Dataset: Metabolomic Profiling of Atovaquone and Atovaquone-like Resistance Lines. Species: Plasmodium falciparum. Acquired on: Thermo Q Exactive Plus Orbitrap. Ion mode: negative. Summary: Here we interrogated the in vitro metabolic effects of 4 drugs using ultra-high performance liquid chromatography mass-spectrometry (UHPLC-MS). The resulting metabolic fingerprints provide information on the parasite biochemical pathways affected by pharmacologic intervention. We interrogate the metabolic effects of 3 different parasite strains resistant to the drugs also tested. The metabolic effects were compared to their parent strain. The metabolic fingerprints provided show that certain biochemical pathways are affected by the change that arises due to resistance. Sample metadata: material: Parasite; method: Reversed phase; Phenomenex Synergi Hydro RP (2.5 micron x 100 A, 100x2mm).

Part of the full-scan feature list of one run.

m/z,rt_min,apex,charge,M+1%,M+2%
499.339,18.16,5.6e4,-,-,-
466.281,18.16,5.1e4,-,-,-
738.429,18.16,4.8e4,-,-,-
539.389,18.16,4.5e4,-,-,-
483.344,18.17,1.5e5,1,22,-
345.189,18.17,9.7e4,-,-,-
481.328,18.18,2.2e5,1,25,-
346.185,18.18,2.1e5,1,14,-
432.279,18.18,1.9e5,1,19,-
369.276,18.18,1.6e5,1,24,-
356.281,18.18,1.5e5,1,22,-
328.286,18.18,1.0e5,1,25,-
390.227,18.18,1.0e5,-,-,-
453.443,18.18,8.4e4,-,-,-
399.287,18.18,8.4e4,-,-,-
506.360,18.18,8.1e4,1,38,-
482.323,18.18,7.8e4,-,-,-
336.149,18.18,7.2e4,-,-,-
523.375,18.18,6.9e4,-,-,-
400.271,18.18,6.8e4,-,-,-
525.408,18.18,6.5e4,-,-,-
321.182,18.18,5.2e4,-,-,-
580.470,18.18,5.1e4,-,-,-
384.276,18.18,5.0e4,-,-,-
475.354,18.18,4.6e4,-,-,-
331.179,18.18,4.6e4,-,-,-
276.137,18.18,4.5e4,-,-,-
352.250,18.19,1.6e5,1,25,-
495.417,18.19,9.7e4,1,34,-
337.250,18.19,9.5e4,-,-,-
340.286,18.19,9.2e4,-,-,-
333.210,18.19,9.0e4,-,-,-
503.311,18.19,6.6e4,-,-,-
400.307,18.19,5.3e4,-,-,-
404.242,18.19,5.0e4,-,-,-
314.270,18.20,5.7e4,-,-,-
342.265,18.21,1.6e5,1,19,-
354.265,18.21,1.5e5,1,24,-
427.318,18.21,1.3e5,1,28,-
550.386,18.21,6.1e4,1,34,-
358.277,18.21,5.5e4,-,-,-
459.284,18.22,7.4e4,-,-,-
327.265,18.22,6.5e4,-,-,-
280.983,18.22,5.6e4,-,-,-
374.231,18.22,4.9e4,-,-,-
490.365,18.22,4.8e4,-,-,-
344.979,18.23,2.6e5,1,8,-
536.371,18.24,1.6e5,1,32,-
520.376,18.24,1.6e5,1,29,-
278.137,18.24,6.4e4,-,-,-
562.423,18.24,4.5e4,-,-,-
251.176,18.25,8.4e4,-,-,-
420.324,18.25,4.8e4,-,-,-
415.354,18.26,8.1e4,-,-,-
345.195,18.26,7.0e4,-,-,-
368.317,18.26,6.3e4,-,-,-
297.959,18.27,7.8e4,-,-,-
438.286,18.30,1.2e5,1,27,-
453.334,18.30,1.0e5,-,-,-
364.174,18.30,5.4e4,-,-,-
282.948,18.31,2.8e5,-,-,-
337.286,18.31,2.0e5,1,24,-
439.318,18.31,1.7e5,1,29,-
509.323,18.31,9.5e4,1,24,-
454.282,18.31,6.9e4,-,-,-
309.132,18.31,6.8e4,-,-,-
481.365,18.31,6.5e4,-,-,-
278.153,18.31,5.3e4,-,-,-
369.312,18.31,5.0e4,-,-,-
440.302,18.32,2.0e5,1,25,-
330.192,18.32,1.5e5,1,19,-
269.088,18.32,1.1e5,-,-,-
541.350,18.32,7.7e4,-,-,-
472.329,18.32,6.9e4,-,-,-
526.339,18.32,6.8e4,-,-,-
456.316,18.32,6.0e4,-,-,-
543.365,18.32,5.3e4,-,-,-
528.354,18.33,2.6e5,1,31,-
525.355,18.33,2.3e5,1,28,-
335.169,18.33,2.1e5,-,-,-
456.297,18.33,1.5e5,1,22,-
341.245,18.33,1.4e5,-,-,-
459.297,18.33,9.2e4,-,-,-
478.279,18.33,7.8e4,-,-,-
529.386,18.33,7.7e4,-,-,-
512.359,18.33,7.3e4,-,-,-
262.121,18.33,6.2e4,-,-,-
352.177,18.34,1.5e5,1,21,-
458.313,18.34,6.1e4,-,-,-
500.360,18.34,4.5e4,-,-,-
597.412,18.35,1.2e5,1,30,-
471.308,18.35,9.2e4,-,-,-
610.408,18.35,7.3e4,-,-,-
334.173,18.36,9.2e4,-,-,-
555.376,18.36,7.5e4,-,-,-
428.350,18.36,4.6e4,-,-,-
454.329,18.37,2.8e5,1,22,-
333.218,18.37,2.8e5,1,21,-
307.155,18.37,2.7e5,1,18,-
428.313,18.37,1.7e5,1,26,14
